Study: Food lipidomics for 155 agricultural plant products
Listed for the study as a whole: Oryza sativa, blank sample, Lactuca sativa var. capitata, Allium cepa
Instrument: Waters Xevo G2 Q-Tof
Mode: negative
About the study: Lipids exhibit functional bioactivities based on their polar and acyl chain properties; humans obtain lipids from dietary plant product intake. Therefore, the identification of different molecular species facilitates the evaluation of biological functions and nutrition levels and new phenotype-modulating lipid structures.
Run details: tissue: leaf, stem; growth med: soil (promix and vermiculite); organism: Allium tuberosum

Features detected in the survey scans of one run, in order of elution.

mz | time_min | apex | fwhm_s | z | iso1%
693.459 | 6.80 | 5.4e2 | 4 | - | -
134.893 | 6.80 | 3.8e2 | 8 | - | -
860.482 | 6.80 | 2.6e2 | 4 | - | -
240.875 | 6.80 | 2.6e2 | 3 | - | -
665.535 | 6.81 | 5.6e2 | 3 | - | -
642.309 | 6.81 | 4.2e2 | 3 | - | -
840.585 | 6.81 | 2.7e2 | 6 | - | -
640.322 | 6.81 | 3.8e2 | 3 | - | -
515.458 | 6.81 | 3.4e2 | 5 | - | -
762.504 | 6.81 | 3.2e2 | 5 | - | -
187.940 | 6.81 | 3.0e2 | 3 | - | -
842.596 | 6.82 | 6.8e2 | 6 | - | -
560.449 | 6.82 | 4.5e2 | 6 | - | -
872.624 | 6.82 | 3.1e2 | 6 | - | -
106.041 | 6.82 | 2.0e2 | 6 | - | -
1467.912 | 6.83 | 4.6e2 | 5 | - | -
505.497 | 6.83 | 2.6e2 | 4 | - | -
1468.944 | 6.83 | 2.5e2 | 4 | - | -
1469.910 | 6.83 | 2.1e2 | 5 | - | -
144.882 | 6.84 | 6.9e2 | 2 | - | -
322.716 | 6.84 | 3.3e2 | 9 | - | -
124.053 | 6.84 | 2.8e2 | 5 | - | -
761.509 | 6.84 | 2.4e2 | 3 | - | -
807.646 | 6.84 | 2.1e2 | 4 | - | -
670.457 | 6.85 | 4.8e2 | 10 | - | -
926.622 | 6.86 | 4.4e2 | 6 | - | -
257.819 | 6.86 | 2.2e2 | 6 | - | -
1448.976 | 6.89 | 4.4e2 | 5 | - | -
696.470 | 6.90 | 7.4e2 | 2 | - | -
673.473 | 6.90 | 4.5e2 | 2 | - | -
697.488 | 6.90 | 3.6e2 | 4 | - | -
320.715 | 6.92 | 3.5e2 | 15 | - | -
115.919 | 6.92 | 2.2e2 | 2 | - | -
201.805 | 6.92 | 2.2e2 | 5 | - | -
106.039 | 6.92 | 2.0e2 | 4 | - | -
864.509 | 6.93 | 4.9e2 | 4 | - | -
1468.919 | 6.93 | 2.5e2 | 12 | - | -
862.751 | 6.95 | 4.8e2 | 6 | - | -
856.607 | 6.95 | 3.7e2 | 4 | - | -
672.479 | 6.95 | 2.6e2 | 4 | - | -
